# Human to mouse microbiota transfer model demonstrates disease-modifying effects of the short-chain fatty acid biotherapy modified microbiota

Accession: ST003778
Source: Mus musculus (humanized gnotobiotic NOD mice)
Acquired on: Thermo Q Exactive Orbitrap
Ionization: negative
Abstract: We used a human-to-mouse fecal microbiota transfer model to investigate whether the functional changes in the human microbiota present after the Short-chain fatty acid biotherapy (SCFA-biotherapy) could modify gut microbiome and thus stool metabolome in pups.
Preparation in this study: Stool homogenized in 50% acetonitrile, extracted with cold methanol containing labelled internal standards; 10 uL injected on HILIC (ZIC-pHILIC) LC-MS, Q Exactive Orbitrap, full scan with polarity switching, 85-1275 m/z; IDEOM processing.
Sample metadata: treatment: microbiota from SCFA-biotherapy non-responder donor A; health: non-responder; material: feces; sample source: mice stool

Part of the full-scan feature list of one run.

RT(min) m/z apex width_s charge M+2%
10.68 157.062 3.7e5 44 - -
10.68 320.098 3.0e5 25 - -
10.70 180.981 1.6e6 15 - -
10.70 306.120 1.1e6 25 - -
10.70 162.077 9.9e5 20 - -
10.70 224.093 8.6e5 15 - -
10.70 257.102 3.5e5 30 - -
10.70 402.140 3.3e5 13 - -
10.71 341.147 2.3e6 20 1 -
10.71 180.066 8.4e5 21 - -
10.71 221.012 6.3e5 13 - -
10.71 169.018 5.4e5 15 - -
10.71 217.035 5.2e5 9 - -
10.71 162.062 4.4e5 7 - -
10.71 155.010 3.8e5 7 - -
10.71 214.082 3.7e5 12 - -
10.71 163.068 3.4e5 5 - -
10.73 192.087 4.8e5 10 - -
10.73 255.087 4.8e5 10 - -
10.73 322.114 4.2e5 8 - -
10.73 223.082 3.5e5 14 - -
10.74 278.097 8.4e5 55 - -
10.74 353.100 5.3e5 18 - -
10.76 147.032 1.8e6 14 - -
10.76 151.040 1.6e6 15 - -
10.76 432.060 1.0e6 13 - -
10.76 215.083 8.5e5 18 - -
10.76 330.167 6.8e5 34 - -
10.76 142.543 6.4e5 11 - -
10.76 144.045 5.7e5 18 - -
10.76 140.049 5.7e5 16 - -
10.76 266.103 5.2e5 24 - -
10.76 123.045 4.6e5 23 - -
10.76 384.129 4.2e5 23 - -
10.77 169.050 1.4e6 15 - -
10.77 244.019 1.1e6 14 - -
10.77 239.023 9.4e5 18 - -
10.77 363.129 8.8e5 16 - -
10.77 434.076 8.7e5 12 - -
10.77 398.108 5.6e5 6 - -
10.77 94.030 4.7e5 24 - -
10.77 124.016 4.5e5 8 - -
10.77 121.029 4.2e5 14 - -
10.79 435.080 2.1e6 12 - -
10.79 438.104 1.5e6 14 - -
10.79 141.030 1.4e6 12 - -
10.79 192.005 1.4e6 15 - -
10.79 264.074 1.0e6 18 - -
10.79 205.035 9.4e5 24 - -
10.79 332.121 7.7e5 20 - -
10.79 134.061 7.6e5 10 - -
10.79 114.056 7.5e5 25 - -
10.79 133.014 6.9e5 15 - -
10.79 368.098 6.1e5 14 - -
10.79 356.099 5.4e5 7 - -
10.79 279.097 5.1e5 36 - -
10.79 215.103 4.5e5 14 - -
10.79 270.045 4.2e5 17 - -
10.79 475.130 4.2e5 9 - -
10.80 146.046 2.7e6 31 - -
10.80 187.061 1.9e6 34 - -
10.80 268.020 1.6e6 17 - -
10.80 389.155 1.2e6 39 - -
10.80 293.114 1.1e6 25 - -
10.80 339.072 9.3e5 19 - -
10.80 365.134 6.9e5 13 - -
10.80 213.041 5.5e5 36 - -
10.80 342.118 5.4e5 48 - -
10.80 100.982 3.8e5 14 - -
10.82 188.035 2.1e6 13 - -
10.82 94.980 2.0e6 110 - -
10.82 398.055 1.5e6 12 - -
10.82 288.109 1.3e6 82 - -
10.82 197.056 8.6e5 18 - -
10.82 339.092 8.0e5 17 - -
10.82 322.093 6.9e5 12 - -
10.82 289.141 6.7e5 20 - -
10.82 199.072 6.5e5 7 - -
10.82 412.124 6.0e5 14 - -
10.82 384.093 5.4e5 12 - -
10.83 269.043 2.7e6 17 - -
10.83 428.119 8.8e5 14 - -
10.83 358.150 6.8e5 18 - -
10.83 259.045 6.2e5 19 - -
10.83 118.029 6.0e5 12 - -
10.83 327.119 6.0e5 20 - -
10.83 316.151 5.9e5 24 - -
10.83 484.146 4.9e5 8 - -
10.83 92.065 2.9e5 16 - -
10.85 206.072 2.5e6 11 - -
10.85 474.126 1.8e6 10 - -
10.85 476.119 1.7e6 14 1 -
10.85 215.092 1.4e6 21 - -
10.85 192.998 1.0e6 9 - -
10.85 171.102 9.7e5 40 - -
10.85 248.078 9.3e5 11 - -
10.85 153.029 5.9e5 20 - -
10.85 436.124 5.5e5 10 - -
10.85 433.089 5.0e5 11 - -
10.85 132.045 4.6e5 14 - -
10.85 223.082 4.5e5 24 - -
10.85 248.113 4.4e5 14 - -
10.87 135.066 1.2e6 27 - -
10.87 93.045 8.5e5 14 - -
10.87 535.154 7.1e5 10 - -
10.87 247.045 5.0e5 15 - -
10.87 242.078 4.4e5 27 - -
10.88 206.008 2.0e6 11 - -
10.88 289.056 1.7e6 12 - -
10.88 351.055 1.5e6 13 - -
10.88 308.081 1.3e6 32 - -
10.88 496.108 8.6e5 12 - -
10.88 255.110 8.3e5 14 - -
10.88 96.960 5.7e5 14 - -
10.90 274.093 2.6e6 51 - -
10.90 318.083 1.1e6 12 - -
10.90 125.900 6.8e5 275 - -
10.90 250.039 5.4e5 25 - -
10.90 387.188 4.4e5 21 - -
10.90 91.040 4.0e5 6 - -
10.90 238.083 3.5e5 9 - -
10.90 87.045 2.7e5 10 - -
10.91 272.125 1.5e6 20 - -
10.91 131.035 1.2e6 25 - -
10.91 220.072 1.0e6 15 - -
10.91 365.099 7.3e5 13 - -
10.91 123.056 6.5e5 26 - -
10.91 165.066 5.9e5 33 - -
10.91 142.051 5.3e5 13 - -
10.91 497.141 5.2e5 13 - -
10.91 213.088 5.0e5 9 - -
10.91 259.118 4.2e5 24 - -
10.91 102.056 2.6e5 19 - -
10.93 194.093 8.9e5 15 - -
10.93 299.075 6.5e5 16 - -
10.93 322.114 6.4e5 7 - -
10.93 376.161 5.2e5 11 - -
10.93 108.050 5.2e5 9 - -
10.93 227.201 4.9e5 12 - -
10.93 223.061 4.0e5 21 - -
10.93 292.082 3.4e5 25 - -
10.93 111.045 3.0e5 24 - -
10.94 397.161 1.5e6 22 - -
10.94 261.062 7.9e5 32 - -
10.94 329.047 5.1e5 11 - -
10.94 115.040 3.9e5 76 - -
10.94 138.020 3.6e5 23 - -
10.94 384.129 3.5e5 11 - -
10.94 257.078 3.5e5 13 - -
10.94 357.081 3.4e5 9 - -
10.94 163.068 2.9e5 11 - -
10.94 298.105 2.8e5 11 - -
10.94 164.071 2.7e5 5 - -
10.96 206.083 1.2e6 5 - -
10.96 206.013 7.0e5 5 - -
10.96 270.110 4.7e5 15 - -
10.96 227.036 4.6e5 11 - -
10.96 174.041 3.9e5 14 - -
10.96 147.066 3.4e5 23 - -
10.96 381.166 2.8e5 16 - -
10.97 351.156 4.2e5 31 - -
10.97 231.087 3.4e5 24 - -
10.99 299.137 1.6e6 15 - -
10.99 120.050 1.0e6 14 - -
10.99 279.097 7.7e5 19 - -
10.99 144.030 5.8e5 19 - -
10.99 372.129 4.4e5 64 - -
10.99 199.061 3.6e5 20 - -
10.99 282.097 3.3e5 25 - -
10.99 316.103 3.3e5 21 - -
10.99 150.104 3.0e5 8 - -
10.99 359.230 2.7e5 6 - -
10.99 345.130 2.7e5 13 - -
11.00 323.077 1.8e6 21 1 -
11.00 242.112 1.5e6 13 - -
11.00 256.094 1.2e6 36 - -
11.00 129.019 2.9e5 11 - -
11.00 355.151 2.6e5 6 - -
11.02 175.025 1.1e6 13 - -
11.02 181.087 6.2e5 41 - -
11.02 251.023 4.4e5 15 - -
11.02 358.114 3.8e5 42 - -
11.02 330.118 3.2e5 9 - -
11.02 306.091 2.8e5 35 - -
11.03 137.104 1.9e6 15 - -
11.03 333.130 6.0e5 47 - -
11.03 115.004 4.2e5 24 - -
11.03 177.077 3.5e5 11 - -
11.03 264.109 3.1e5 25 - -
11.05 176.056 1.4e6 57 - -
11.05 325.114 5.3e5 16 - -
11.05 346.114 4.4e5 45 - -
11.05 343.103 3.5e5 18 - -
11.05 515.155 3.5e5 9 - -
11.05 195.033 3.2e5 17 - -
11.05 344.098 2.9e5 10 - -
11.05 141.019 2.8e5 12 - -
11.06 254.103 9.8e5 29 - -
11.06 360.142 7.5e5 15 - -
11.06 199.072 4.0e5 14 - -
11.06 137.024 3.9e5 16 - -
11.06 309.145 3.9e5 14 - -
11.06 216.060 3.1e5 16 - -
11.06 298.056 2.8e5 17 - -
11.08 154.051 8.6e5 19 - -
11.08 140.049 5.9e5 23 - -
11.08 163.040 5.2e5 21 - -
11.08 191.020 3.4e5 14 - -
11.08 207.087 2.9e5 35 - -
11.09 181.060 4.1e5 15 - -
11.09 145.062 3.2e5 35 - -
11.11 204.030 1.4e6 15 - -
11.11 304.104 1.4e6 60 - -
11.11 267.097 8.3e5 25 - -
11.11 285.061 5.9e5 34 - -
11.11 211.072 5.7e5 16 - -
11.11 339.118 4.9e5 18 - -
11.11 225.038 4.6e5 17 - -
11.11 213.052 3.1e5 14 - -
11.11 513.138 3.1e5 14 - -
11.11 360.177 2.8e5 31 - -
11.11 336.109 2.7e5 17 - -
11.12 332.078 8.8e5 16 - -
11.12 276.073 8.6e5 21 - -
11.12 261.134 3.8e5 18 - -
11.12 117.019 3.4e5 32 - -
11.12 250.072 3.1e5 11 - -
11.12 430.134 3.0e5 73 - -
11.12 164.072 3.0e5 39 - -
11.14 277.129 6.1e5 38 - -
11.14 241.083 5.0e5 23 - -
11.14 171.077 3.4e5 15 - -
11.14 324.107 3.4e5 13 - -
11.14 281.105 3.1e5 11 - -
11.14 315.121 3.0e5 14 - -
11.14 394.161 2.9e5 19 - -
11.14 252.135 2.6e5 11 - -
11.15 137.036 2.4e6 22 1 -
11.15 260.077 1.3e6 36 - -
11.15 218.067 9.2e5 29 - -
11.15 234.052 3.8e5 16 - -
11.15 160.081 3.7e5 17 - -
11.15 136.040 3.2e5 21 - -
11.15 385.171 3.2e5 21 - -
11.15 217.082 2.7e5 22 - -
11.15 240.097 2.7e5 12 - -
11.15 233.045 2.7e5 15 - -
11.17 239.104 1.9e6 17 - -
11.17 197.093 7.0e5 24 - -
11.17 297.109 3.6e5 45 - -
11.18 116.072 1.9e6 15 - -
11.18 89.024 1.5e6 9 - -
11.18 410.132 1.2e6 50 1 -
11.18 191.083 1.2e6 16 - -
11.18 179.082 1.2e6 18 - -
11.18 292.105 6.2e5 27 - -
11.18 288.082 5.7e5 25 - -
11.18 391.124 4.3e5 27 - -
11.18 261.098 3.7e5 40 - -
11.18 330.132 3.4e5 16 - -
11.18 141.003 3.1e5 15 - -
11.18 152.035 2.9e5 22 - -
11.18 313.091 2.7e5 12 - -
11.20 167.002 1.1e6 14 - -
11.20 446.178 8.8e5 15 - -
11.20 291.072 7.3e5 17 - -
11.20 296.100 5.9e5 30 - -
11.20 325.097 5.3e5 15 - -
11.20 428.142 5.1e5 30 - -
11.20 189.077 4.1e5 25 - -
11.20 338.110 3.6e5 18 - -
11.20 164.562 3.4e5 14 - -
11.20 261.086 3.0e5 14 - -
11.20 231.124 2.8e5 16 - -
11.20 468.150 2.6e5 19 - -
11.21 421.135 1.5e6 35 - -
11.21 219.051 1.1e6 28 - -
11.21 197.012 8.6e5 18 - -
11.21 347.114 6.3e5 25 - -
11.21 243.061 3.0e5 17 - -
11.23 157.051 2.2e6 28 - -
11.23 273.061 1.5e6 46 - -
11.23 427.139 6.3e5 11 - -
11.23 184.025 4.4e5 18 - -
11.23 189.033 3.0e5 15 - -
11.23 172.025 2.8e5 32 - -
11.24 166.055 1.3e6 213 - -
11.24 284.044 8.9e5 13 - -
11.24 281.114 6.0e5 19 - -
11.24 578.220 5.3e5 15 1 -
11.24 275.113 3.5e5 20 - -
11.24 217.119 3.4e5 7 - -
11.24 413.156 2.9e5 20 - -
11.24 181.017 2.7e5 14 - -
11.26 269.114 1.2e6 25 - -
11.26 165.077 1.2e6 15 - -
11.26 236.114 6.3e5 15 - -
11.26 323.123 3.8e5 16 - -
11.26 113.061 2.7e5 18 - -
11.26 218.103 2.6e5 10 - -
11.26 399.150 2.6e5 21 - -
11.27 189.088 1.1e6 25 - -
11.27 449.129 1.0e6 20 - -
11.27 159.037 6.1e5 14 - -
11.27 158.028 5.5e5 15 - -
11.27 315.071 2.8e5 16 - -
11.29 319.061 1.3e6 18 - -
11.29 320.173 6.2e5 17 - -
11.29 215.067 3.4e5 16 - -
11.29 301.125 2.8e5 25 - -
11.30 359.097 3.0e5 28 - -
11.32 252.088 9.9e5 56 - -
11.32 292.167 9.3e5 16 - -
11.32 153.019 4.3e5 18 - -
11.32 242.028 2.8e5 13 - -
11.34 319.082 2.1e6 17 1 -
11.34 210.077 1.4e6 16 1 -
11.34 180.028 5.6e5 19 - -
11.34 176.002 5.5e5 15 - -
11.34 219.087 4.4e5 39 - -
11.34 245.103 4.2e5 36 - -
11.34 154.057 3.4e5 15 - -
11.34 161.082 3.0e5 26 - -
11.34 395.097 2.8e5 35 - -
11.34 434.129 2.6e5 27 - -
11.35 294.060 3.9e5 21 - -
11.35 422.137 3.0e5 30 - -
11.35 450.132 2.7e5 7 - -
11.37 355.102 8.1e5 22 - -
11.37 365.135 6.7e5 23 1 -
11.37 281.089 5.9e5 20 - -
11.37 357.225 5.7e5 19 - -
11.37 259.166 5.6e5 15 - -
11.37 168.066 4.4e5 39 - -
11.38 201.052 2.4e6 15 1 -
11.38 262.072 9.4e5 18 - -
11.38 150.056 5.1e5 17 - -
11.40 359.230 4.7e5 35 - -
11.41 408.116 2.0e6 17 1 -
11.41 329.219 1.2e6 38 - -
11.41 432.150 6.3e5 56 - -
11.41 399.177 5.4e5 21 - -
11.41 355.150 3.0e5 44 - -
11.41 243.087 3.0e5 46 - -
11.43 282.029 7.8e5 15 - -
11.43 389.173 6.5e5 18 - -
11.43 111.020 4.5e5 12 - -
11.44 172.098 8.5e5 35 - -
11.44 175.025 5.7e5 30 - -
11.44 373.209 2.7e5 25 - -
11.46 193.035 3.6e5 16 - -
11.46 188.093 2.8e5 48 - -
11.47 191.056 1.5e6 103 - -
11.47 155.046 1.5e6 16 - -
11.47 172.062 1.1e6 28 - -
11.47 171.052 6.2e5 13 - -
11.47 273.134 5.9e5 14 - -
11.47 349.114 4.5e5 24 - -
11.47 219.099 4.0e5 35 - -
11.47 280.094 3.4e5 37 - -
11.47 343.209 3.4e5 35 - -
11.49 278.124 1.2e6 39 - -
11.49 209.012 1.2e6 25 - -
11.49 266.089 8.1e5 19 - -
11.49 185.093 6.0e5 24 - -
11.49 184.073 5.9e5 16 - -
11.49 373.173 4.6e5 75 - -
11.49 214.083 4.6e5 36 - -
11.49 162.049 2.9e5 41 - -
11.49 327.156 2.6e5 11 - -
11.50 239.092 2.4e6 41 - -
11.50 514.324 1.7e6 22 1 -
11.50 350.121 9.0e5 31 - -
11.50 267.050 6.8e5 45 - -
11.50 222.069 5.0e5 20 - -
11.50 239.067 3.3e5 18 - -
11.50 386.093 3.2e5 12 - -
11.52 292.050 1.1e6 15 - -
11.52 150.042 4.6e5 18 - -
11.52 740.492 4.1e5 24 - -
11.52 345.098 4.0e5 16 - -
11.52 87.009 3.3e5 42 - -
11.52 348.129 2.8e5 24 - -
11.52 495.146 2.8e5 16 - -
11.52 290.035 2.6e5 6 - -
11.53 232.082 1.1e6 56 - -
11.53 236.023 4.0e5 16 - -
11.53 330.118 2.6e5 30 - -
11.55 313.105 7.2e5 22 - -
11.55 353.084 4.2e5 16 - -
11.55 187.025 3.6e5 25 - -
11.55 169.018 3.5e5 15 - -
11.55 275.125 3.4e5 22 - -
11.55 223.046 3.0e5 13 - -
11.55 314.072 2.6e5 18 - -
11.58 175.061 2.5e6 32 1 -
11.58 259.130 2.0e6 21 1 -
11.58 216.113 2.0e6 18 - -
11.58 343.163 1.6e6 17 1 -
11.58 184.098 5.1e5 17 - -
